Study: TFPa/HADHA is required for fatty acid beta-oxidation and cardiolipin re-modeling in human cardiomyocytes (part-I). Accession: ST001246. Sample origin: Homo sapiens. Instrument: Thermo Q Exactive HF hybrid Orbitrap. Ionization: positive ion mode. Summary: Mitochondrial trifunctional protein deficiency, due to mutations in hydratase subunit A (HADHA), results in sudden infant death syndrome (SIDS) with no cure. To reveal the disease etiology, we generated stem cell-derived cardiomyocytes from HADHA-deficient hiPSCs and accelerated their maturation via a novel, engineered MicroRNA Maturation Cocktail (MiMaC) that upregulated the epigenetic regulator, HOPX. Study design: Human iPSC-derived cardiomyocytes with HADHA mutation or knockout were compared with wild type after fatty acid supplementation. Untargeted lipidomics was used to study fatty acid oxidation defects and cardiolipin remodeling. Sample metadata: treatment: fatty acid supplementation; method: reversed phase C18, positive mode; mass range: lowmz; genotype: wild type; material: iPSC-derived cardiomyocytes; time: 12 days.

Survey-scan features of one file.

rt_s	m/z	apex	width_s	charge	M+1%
89	417.3683	3.2e5	2	-	-
89	228.2321	1.7e6	3	1	14
89	352.2458	1.3e6	2	1	16
89	170.1175	1.0e6	3	1	9
89	172.1331	8.7e5	3	1	10
89	153.0909	4.1e5	2	-	-
89	135.0804	2.1e5	3	-	-
89	188.1279	1.8e5	4	-	-
89	390.2637	1.7e5	3	-	-
90	522.3553	1.8e6	3	1	32
90	444.3681	5.5e5	5	1	26
91	125.0709	1.8e5	75	-	-
92	360.2531	5.2e5	3	1	25
92	532.3372	2.7e5	3	1	28
92	480.3094	1.8e5	3	-	-
93	284.3310	2.2e6	3	1	19
93	480.3446	1.0e6	3	1	28
93	194.1174	4.5e5	111	-	-
93	450.3575	6.5e5	3	1	28
93	299.2578	1.9e5	4	-	-
95	330.2426	5.3e5	2	1	24
95	270.3153	4.6e5	3	1	16
95	170.1175	3.4e5	3	-	-
95	417.3687	2.5e5	2	-	-
95	135.0837	1.6e5	7	-	-
96	438.2976	1.0e6	3	1	22
96	172.1331	8.8e5	3	1	10
96	482.3602	7.2e5	3	1	27
96	352.2457	6.7e5	3	1	24
96	188.1280	4.9e5	3	-	-
96	374.3008	3.2e5	3	1	18
96	460.2806	2.1e5	2	-	-
97	304.2998	2.6e5	3	-	-
98	476.3733	9.0e5	3	1	36
98	538.3502	1.9e5	3	1	36
99	254.2480	1.9e5	3	-	-
100	326.3779	5.0e5	3	1	27
101	127.5862	6.4e5	3	-	-
101	590.2957	5.7e5	3	1	29
101	278.2478	5.4e5	10	1	21
